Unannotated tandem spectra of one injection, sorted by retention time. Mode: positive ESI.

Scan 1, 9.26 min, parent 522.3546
peak_mz	Intensity
104.1079	110
107.0875	104
125.0018	202
133.1031	114
172.1162	112
184.0732	1000
185.0744	190
215.9930	104
234.9103	112
239.0862	102
282.1395	119
427.3822	143
469.9940	115
470.4774	145
471.5356	153
486.5410	108
489.5042	123
522.3568	282

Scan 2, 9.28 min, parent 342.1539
peak_mz	Intensity
105.0332	324
106.0357	91
107.9646	79
128.0074	91
153.0591	104
156.1341	87
163.0757	1000
164.0787	260
172.1147	91
215.0377	86
217.0795	102
254.9361	105
275.0740	91
284.1042	196
286.1813	78
300.1934	97
326.0579	84
342.1517	895

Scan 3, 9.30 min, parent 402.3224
peak_mz	Intensity
115.9634	74
143.0092	65
226.1747	65
253.8441	66
282.2765	64
313.2720	1000
314.2778	388
341.2673	76
346.9855	83
353.9563	65
367.9917	82
369.9978	73
374.9492	77
378.0021	113
378.1623	81
384.3088	79
385.3101	119
402.3196	209

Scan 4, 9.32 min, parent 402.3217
peak_mz	Intensity
103.0324	59
149.1279	56
240.2353	59
276.2569	59
301.1009	58
311.2845	59
313.2716	1000
314.2766	253
322.8637	61
335.9969	67
337.0776	62
348.9865	65
369.0151	60
377.9997	57
384.3107	113
385.3110	69
387.0063	72
402.3276	112

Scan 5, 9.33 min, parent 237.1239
peak_mz	Intensity
111.0081	105
113.0226	92
129.0214	84
131.0014	97
131.0371	191
143.0663	118
145.0992	92
152.0733	84
156.0900	87
174.0747	100
175.0607	92
190.9082	95
193.0686	94
201.9151	95
209.0951	108
215.1306	108
219.0929	86
237.1254	1000

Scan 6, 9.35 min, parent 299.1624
peak_mz	Intensity
131.1107	105
140.9131	151
182.1082	111
203.0089	122
208.9383	149
215.1427	127
226.9626	107
240.0873	120
242.2818	201
250.9480	96
253.9614	138
256.1195	113
257.2429	172
258.2763	208
263.2357	118
281.1859	102
282.3100	114
299.1612	1000

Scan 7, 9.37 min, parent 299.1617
peak_mz	Intensity
107.9666	124
156.9789	109
204.1049	116
212.0885	110
235.9332	120
239.1415	105
252.9760	99
255.1330	99
257.2458	114
258.2789	138
271.0946	138
281.1842	194
281.2542	107
282.1929	112
283.2035	120
288.8411	107
297.2387	141
299.1624	1000

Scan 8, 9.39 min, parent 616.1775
peak_mz	Intensity
135.0040	74
229.1113	73
299.2054	80
306.9234	71
343.2173	79
360.9245	78
426.8392	75
442.9122	75
445.8489	75
488.3247	74
498.1507	92
531.4290	98
543.1507	101
557.1629	698
558.1564	206
559.1703	211
614.1724	132
616.1728	1000

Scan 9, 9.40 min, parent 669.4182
peak_mz	Intensity
153.0738	129
298.9601	138
382.8440	120
400.0777	122
455.9360	118
480.2108	163
557.1683	152
558.8984	129
572.1747	141
582.1711	125
601.3614	122
612.8209	163
627.1516	127
630.1895	474
631.1829	256
646.1981	145
663.4672	134
669.4150	1000

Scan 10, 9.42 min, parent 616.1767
peak_mz	Intensity
216.0456	104
294.2405	141
341.2083	188
343.2226	407
344.2310	150
345.1097	106
345.2423	153
346.2445	163
364.2822	113
525.0438	97
555.1754	121
557.1641	775
557.2817	131
558.1610	150
559.1830	101
567.0772	97
614.1778	185
616.1755	1000

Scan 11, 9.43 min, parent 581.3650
peak_mz	Intensity
140.0073	179
189.0456	142
205.9030	145
261.0928	159
294.2352	251
307.1397	150
309.1820	341
341.2118	165
397.9073	220
398.1853	179
420.4165	185
484.9443	228
497.3021	147
520.8160	142
526.3351	156
533.3210	147
570.6895	188
581.3681	1000

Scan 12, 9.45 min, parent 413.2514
peak_mz	Intensity
140.1440	95
155.0896	105
166.9776	93
188.0182	93
188.9992	93
222.9093	103
229.0421	103
245.0497	127
246.1226	100
249.0788	112
307.0840	100
317.0896	98
373.1956	105
390.2116	108
398.2330	97
400.0898	102
411.2570	107
413.2478	1000

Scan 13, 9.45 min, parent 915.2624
peak_mz	Intensity
135.0041	20
146.8907	20
256.9355	27
294.2407	1000
294.8498	18
294.8965	19
295.2432	233
296.2407	40
314.9951	19
426.9174	18
560.9283	18
565.8931	23
644.0120	229
645.0106	58
655.4285	19
742.8651	22
765.8052	21
833.0382	21

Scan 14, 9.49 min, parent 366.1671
peak_mz	Intensity
130.1590	127
131.1662	41
143.1172	170
194.0090	79
195.0092	45
199.1803	1000
200.1841	114
201.1784	44
237.0139	224
239.0100	94
239.9423	42
241.0410	45
282.8719	41
323.9302	48
326.2230	44
326.9171	44
353.0656	57
366.1673	156

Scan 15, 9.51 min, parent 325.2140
peak_mz	Intensity
101.9545	111
135.1127	97
149.0598	91
154.1171	125
188.8897	111
188.9553	101
195.1747	126
262.9290	119
264.9886	105
270.9111	119
276.2701	105
284.1755	85
294.7255	138
303.2873	113
308.8756	103
323.1942	164
323.2452	99
325.2117	1000

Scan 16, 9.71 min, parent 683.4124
peak_mz	Intensity
235.1329	78
247.2008	73
274.2196	64
333.1428	74
339.1927	96
341.2055	259
365.1352	1000
365.1790	57
366.1354	174
368.1438	68
451.2269	58
542.5060	73
639.1448	61
639.8745	58
646.1777	60
659.0192	58
661.5461	65
683.4066	276

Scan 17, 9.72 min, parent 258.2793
peak_mz	Intensity
84.9476	144
105.0318	120
106.0745	118
115.0714	123
147.1127	132
170.9171	125
178.1604	137
195.9511	127
201.1642	135
203.0911	142
206.1571	171
209.0734	166
214.9879	120
217.1556	137
232.9074	123
252.9791	139
256.2989	711
258.2791	1000

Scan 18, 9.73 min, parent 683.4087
peak_mz	Intensity
133.0916	81
166.9827	80
177.0544	77
337.1213	99
338.2477	83
341.2070	1000
342.2087	253
364.9471	95
365.1348	742
366.1381	268
375.2304	83
388.9662	79
559.7456	85
645.0148	81
656.1577	84
657.1820	89
680.9276	92
683.4046	478

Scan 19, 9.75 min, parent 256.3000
peak_mz	Intensity
116.0534	48
126.9893	43
141.1612	47
142.9735	44
149.0428	45
158.9299	60
184.0740	54
213.9213	50
214.1309	65
214.9179	36
216.0924	27
225.7558	27
232.9287	55
237.8230	70
240.2754	48
256.2987	1000

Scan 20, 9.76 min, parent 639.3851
peak_mz	Intensity
325.2138	83
328.9462	63
337.2659	121
338.9472	105
341.2086	1000
342.1581	95
342.2122	209
343.2122	92
366.1369	71
367.9301	64
384.7505	73
550.5270	62
568.0680	65
599.1331	60
636.6116	65
636.9632	71
637.3747	66
639.3782	371

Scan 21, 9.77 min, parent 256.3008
peak_mz	Intensity
153.1279	56
166.9029	76
173.8804	60
178.1630	55
190.9466	63
212.9414	84
212.9734	69
213.9998	73
214.9092	71
227.0134	68
232.9286	87
233.1048	64
235.8781	56
238.1146	67
238.9937	59
240.2599	83
254.0311	81
256.2986	1000

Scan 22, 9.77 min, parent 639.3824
peak_mz	Intensity
199.0893	103
289.2470	112
319.2015	101
322.9781	183
335.2494	106
337.0978	300
338.9442	214
338.9818	121
341.2077	1000
343.2173	231
426.8843	114
427.1352	108
479.9608	108
528.4510	146
551.1716	114
562.9755	128
586.3224	125
639.3776	670

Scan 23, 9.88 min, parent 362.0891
peak_mz	Intensity
111.0069	127
116.0557	248
135.0781	129
156.9943	279
157.9505	154
167.9950	131
172.1132	437
187.9009	133
228.0840	330
249.0819	131
259.0508	127
275.2343	353
276.2411	141
282.8955	160
296.9746	125
330.9454	158
340.9178	125
362.0887	1000

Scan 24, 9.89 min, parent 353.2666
peak_mz	Intensity
119.0831	95
134.9995	86
157.9204	103
181.1588	115
185.9066	149
249.9276	110
270.0275	90
270.9721	78
279.9575	102
313.3055	108
318.2850	83
324.1166	76
335.2933	95
336.2911	159
351.1016	78
351.1836	102
351.2567	120
353.2643	1000

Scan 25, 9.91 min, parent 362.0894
peak_mz	Intensity
116.0499	137
126.0308	80
156.9935	169
157.9954	74
172.1156	233
231.0917	79
239.8746	82
275.1532	89
275.2390	75
279.9208	80
301.1337	162
320.2372	75
323.1997	76
334.9107	81
335.9495	94
341.1860	85
341.2264	75
362.0867	1000

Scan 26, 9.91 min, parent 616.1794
peak_mz	Intensity
134.9994	112
144.0774	112
156.0900	100
220.9377	105
312.9075	95
360.0970	103
387.0611	100
399.9504	102
467.8994	105
509.1325	100
530.0125	128
549.0759	98
557.1643	459
558.1648	163
559.1652	108
563.2166	131
613.7476	105
616.1721	1000

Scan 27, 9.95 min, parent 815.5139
peak_mz	Intensity
98.9843	77
124.9968	77
184.0720	193
184.0956	63
224.1649	75
226.9446	65
326.2160	66
379.0646	97
439.2009	66
468.9117	65
594.8397	70
617.1939	65
633.8582	75
655.3265	81
730.8182	84
739.2948	76
812.7545	84
815.5112	1000

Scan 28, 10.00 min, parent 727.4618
peak_mz	Intensity
120.0820	47
171.0396	41
199.0866	29
306.8992	29
389.2884	41
425.2045	29
451.8193	45
461.7467	28
503.8163	33
588.6720	34
615.2426	28
624.8216	27
641.3458	49
645.8696	31
662.3403	27
702.1441	28
725.7805	37
727.4583	1000

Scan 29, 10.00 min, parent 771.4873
peak_mz	Intensity
134.9995	46
229.1054	52
365.1374	33
367.4113	44
382.9103	36
391.1991	56
393.8606	33
464.8224	37
493.2231	45
502.6779	36
554.9395	35
608.3069	43
637.8478	35
723.7499	37
726.5527	47
727.4489	42
749.1979	34
771.4853	1000

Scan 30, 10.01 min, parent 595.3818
peak_mz	Intensity
155.0649	114
170.0961	78
172.1188	90
195.0580	74
244.1284	78
256.9706	82
261.0897	78
308.0543	77
322.2062	73
326.1549	86
327.2310	168
347.1636	90
359.0630	97
458.2509	74
471.5054	85
516.6686	84
525.4590	82
595.3819	1000

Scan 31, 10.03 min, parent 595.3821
peak_mz	Intensity
142.0659	39
155.0642	38
184.1036	41
215.0843	42
243.1250	50
258.1427	44
298.8982	35
313.1539	40
325.2141	35
327.2283	213
396.1783	51
434.7079	40
446.7865	38
487.0282	36
510.2888	54
554.1941	39
568.2246	42
595.3822	1000

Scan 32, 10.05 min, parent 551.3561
peak_mz	Intensity
121.0982	37
156.0757	34
156.1497	35
157.0513	45
199.0885	79
263.8495	44
264.1535	35
282.1428	34
287.1385	38
287.1515	34
287.3581	39
356.9730	37
465.2412	68
471.2028	36
472.8310	38
494.2932	38
521.6246	38
551.3538	1000

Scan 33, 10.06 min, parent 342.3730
peak_mz	Intensity
105.0298	126
156.1716	89
163.0732	86
174.1809	89
185.9639	119
186.0955	137
188.8651	93
226.9325	75
230.2423	158
232.9682	78
238.1946	92
288.9425	76
313.1962	72
321.1495	78
325.3179	83
327.2411	90
340.2003	132
342.3737	1000

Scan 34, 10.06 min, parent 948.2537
peak_mz	Intensity
325.2139	115
327.2295	1000
327.2834	45
328.1959	34
328.2329	334
329.2293	59
331.2314	34
522.8344	56
616.1719	62
644.0086	58
645.0095	57
672.4014	35
715.1393	35
810.5375	41
810.9738	40
827.3954	43
857.7281	45
869.3017	37

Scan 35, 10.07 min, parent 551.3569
peak_mz	Intensity
156.0776	42
170.0934	41
185.0744	25
199.0873	41
243.1219	25
287.1519	25
288.1548	31
298.0936	28
308.8965	24
331.1770	25
425.2120	32
438.3211	30
450.9608	29
465.2433	35
466.2434	24
475.1899	25
480.1920	24
551.3536	1000

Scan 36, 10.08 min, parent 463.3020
peak_mz	Intensity
155.0673	53
156.0701	67
172.1109	51
319.1554	61
328.9318	52
337.1564	84
359.2289	48
371.0440	71
372.1566	63
377.2108	49
391.2028	54
410.1841	67
413.8521	66
420.2206	65
424.1790	78
440.8205	71
456.2038	59
463.3027	1000

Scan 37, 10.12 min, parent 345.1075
peak_mz	Intensity
105.0355	38
120.0820	35
145.0968	37
145.9058	38
156.1382	238
161.1353	35
163.0732	38
179.0487	35
218.9571	34
240.8464	40
265.9678	33
288.0771	35
297.0533	34
332.1338	32
342.3559	36
343.2204	84
343.3706	67
345.1056	1000

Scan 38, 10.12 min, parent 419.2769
peak_mz	Intensity
141.0520	84
155.0697	69
171.0733	76
221.1358	92
245.0371	74
263.0806	70
333.1719	78
341.1712	82
350.8963	70
360.1837	74
362.4459	84
366.2408	76
378.7003	102
385.8677	77
393.8761	67
395.0026	69
399.0871	70
419.2758	1000

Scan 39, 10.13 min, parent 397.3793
peak_mz	Intensity
119.0874	64
142.0753	78
150.0991	67
156.1372	82
165.0697	83
249.9054	90
310.3103	1000
311.3136	236
313.1953	72
319.1909	62
328.1922	63
341.2006	62
341.2300	68
342.2123	84
346.9809	69
367.9949	70
385.9772	78
397.3781	572

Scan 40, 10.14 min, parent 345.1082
peak_mz	Intensity
155.9451	9
156.1383	183
157.1422	13
158.1480	7
169.9221	9
180.9632	8
183.0493	7
186.1046	9
187.0914	7
210.9538	7
257.9892	7
285.2803	8
287.1894	7
325.2209	7
335.1619	9
343.2217	10
343.3730	7
345.1056	1000

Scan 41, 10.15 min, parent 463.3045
peak_mz	Intensity
91.0667	24
104.1058	21
127.0454	24
156.0782	34
171.0629	23
188.0754	31
189.9661	25
244.9530	26
300.1967	22
337.1621	44
338.1646	28
349.8756	26
371.0708	22
377.1966	73
410.4662	22
422.1810	22
455.2818	32
463.3029	1000

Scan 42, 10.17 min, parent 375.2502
peak_mz	Intensity
136.0860	71
163.1118	87
176.0415	81
177.1338	75
186.9417	67
201.9327	87
205.9428	75
211.9870	69
223.9473	81
248.9436	75
294.9202	91
305.9897	73
328.9425	67
331.9488	87
334.9251	91
354.1920	70
357.2324	63
375.2491	1000

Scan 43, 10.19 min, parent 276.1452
peak_mz	Intensity
116.0526	210
147.0451	110
157.0961	104
164.9521	106
172.1150	1000
173.1266	108
174.1087	176
192.9346	104
204.1022	118
210.9510	218
212.9485	128
222.1551	106
225.9352	104
230.9495	122
236.9460	144
241.1986	108
246.0569	136
276.1447	796

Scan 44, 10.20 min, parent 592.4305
peak_mz	Intensity
142.0588	138
156.1399	226
183.9633	131
213.1622	164
270.3159	1000
271.3206	209
293.1934	121
297.9836	129
320.1694	133
327.1331	138
387.1589	138
396.2297	160
405.2092	129
407.1304	129
502.8963	167
526.8191	157
570.0999	133
589.3817	131

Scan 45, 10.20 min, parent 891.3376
peak_mz	Intensity
267.9416	29
270.3145	588
271.3185	149
272.3214	58
416.8737	29
457.9855	29
514.1427	34
539.9899	79
541.0053	45
579.8636	35
617.8217	34
622.0259	1000
623.0287	191
624.0367	65
706.1308	30
782.8225	30
790.2794	38
875.8504	30

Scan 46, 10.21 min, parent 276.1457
peak_mz	Intensity
116.0522	154
130.0668	104
130.1599	107
142.9759	84
147.9636	113
172.1140	1000
173.1175	170
192.9429	100
195.9372	88
199.9552	90
211.0811	111
213.0751	72
232.9256	88
239.1907	141
252.9380	113
253.9709	72
257.2289	104
276.1448	900

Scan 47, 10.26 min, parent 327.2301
peak_mz	Intensity
116.0448	71
194.9078	71
209.8684	60
223.1469	81
236.2389	68
256.1353	64
256.9418	113
265.2531	60
270.3161	87
271.3207	99
281.0840	104
285.2848	98
286.3052	174
287.3244	164
294.1723	88
304.9080	76
325.2130	490
327.2260	1000

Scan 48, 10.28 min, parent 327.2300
peak_mz	Intensity
121.1048	81
135.1174	90
173.0966	86
202.1784	76
202.9267	78
208.9383	90
226.1837	80
244.9219	71
270.3169	125
284.2661	73
285.2795	119
286.2762	76
286.3093	205
287.3075	86
300.9248	71
302.9270	89
325.2086	177
327.2300	1000

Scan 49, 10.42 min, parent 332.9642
peak_mz	Intensity
123.0133	64
131.0902	69
140.9178	53
151.0932	89
161.0596	93
165.9736	70
166.9854	1000
167.9905	108
168.9781	109
186.9527	68
187.1460	62
249.8772	51
258.9555	53
263.8980	62
271.2454	51
273.2583	65
331.2053	64
332.9630	588

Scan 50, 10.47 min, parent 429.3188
peak_mz	Intensity
182.0920	101
197.9816	79
223.1558	86
246.9005	81
249.0786	76
271.2386	92
285.8823	75
303.2179	83
316.8024	83
346.8964	111
357.2249	111
369.3553	83
385.4221	95
391.0728	83
400.9260	76
410.1477	107
427.3701	84
429.3185	1000

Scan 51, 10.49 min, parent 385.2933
peak_mz	Intensity
219.9801	119
228.9697	119
237.9488	119
285.8890	111
286.0269	111
313.1996	199
323.9587	123
325.2137	107
326.2158	125
327.2276	331
327.9672	107
328.2273	111
341.0204	111
343.2438	117
351.1199	115
383.1888	111
383.3424	138
385.2931	1000

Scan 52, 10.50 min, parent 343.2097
peak_mz	Intensity
133.0663	217
134.9647	158
163.0739	230
164.0739	182
174.1402	217
199.0163	175
222.8586	196
223.0042	175
265.1343	223
267.2221	137
297.0018	141
303.2283	172
325.0235	137
325.2192	179
341.2142	124
341.2646	1000
341.3660	144
343.2057	433

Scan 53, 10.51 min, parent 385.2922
peak_mz	Intensity
144.9890	89
155.0474	86
202.1223	86
240.0718	86
247.9430	78
271.9292	90
318.3843	83
323.2679	83
327.2215	216
328.9678	131
333.0158	99
344.2254	80
345.2231	90
352.1949	80
370.0250	110
381.7855	96
383.3465	137
385.2925	1000

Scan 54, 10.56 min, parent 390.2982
peak_mz	Intensity
123.9975	134
163.1474	114
166.9827	116
167.0058	132
205.9001	134
289.9515	114
290.9792	118
305.9167	230
312.9145	112
318.9101	118
333.3137	114
358.0153	141
365.2970	118
367.2166	118
370.2528	128
371.6615	150
374.1463	155
390.2986	1000

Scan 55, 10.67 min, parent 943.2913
peak_mz	Intensity
322.2708	1000
322.3668	33
323.2745	277
323.3323	32
324.2806	45
325.2173	38
325.2748	31
372.1758	35
485.8343	53
497.8391	31
508.9079	29
543.8281	35
596.1409	31
601.8300	30
616.1707	30
629.5961	31
644.0111	196
645.0193	29

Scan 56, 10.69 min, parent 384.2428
peak_mz	Intensity
248.1688	91
308.2254	162
310.2125	123
322.2744	146
323.2755	217
326.2359	468
332.2535	275
333.2702	98
338.2354	210
339.2396	95
344.2494	278
345.2585	129
347.2600	114
356.2479	267
362.2624	242
363.2616	100
382.2684	304
384.2417	1000

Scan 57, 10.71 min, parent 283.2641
peak_mz	Intensity
109.0988	88
125.1326	67
133.0848	96
149.1304	51
153.1330	34
159.1182	64
163.1509	85
177.0042	96
183.1115	82
235.1789	41
265.2578	47
270.1944	70
279.8378	41
283.2638	1000

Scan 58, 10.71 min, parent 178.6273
peak_mz	Intensity
97.9924	418
98.9823	364
100.0067	446
123.0531	427
127.0052	464
152.1446	400
161.1077	364
162.0209	500
166.1569	664
170.1185	1000

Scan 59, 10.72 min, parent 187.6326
peak_mz	Intensity
97.9889	528
100.0082	1000
104.9993	663
116.0042	787
116.9493	393
128.9598	315
134.0900	652
139.1070	854
141.9569	371
148.1211	607
149.1191	528
163.9416	540
170.1221	573
179.1245	933
180.0169	483
184.0579	742
186.1102	259

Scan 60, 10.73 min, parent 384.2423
peak_mz	Intensity
253.1513	81
306.2128	105
308.2246	262
312.2251	83
314.2403	99
322.2724	97
323.2766	124
324.2191	130
326.2356	181
327.2373	152
338.2350	207
344.2488	88
345.2479	151
356.2472	192
362.2647	181
363.2673	145
364.2596	89
384.2411	1000

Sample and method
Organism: Actinomyces naeslundii
Mass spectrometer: maXis
Sample: time: 72 h; medium: SHI medium; material: bacterial culture extract
Title: Actinomyces naeslundi oral isolate
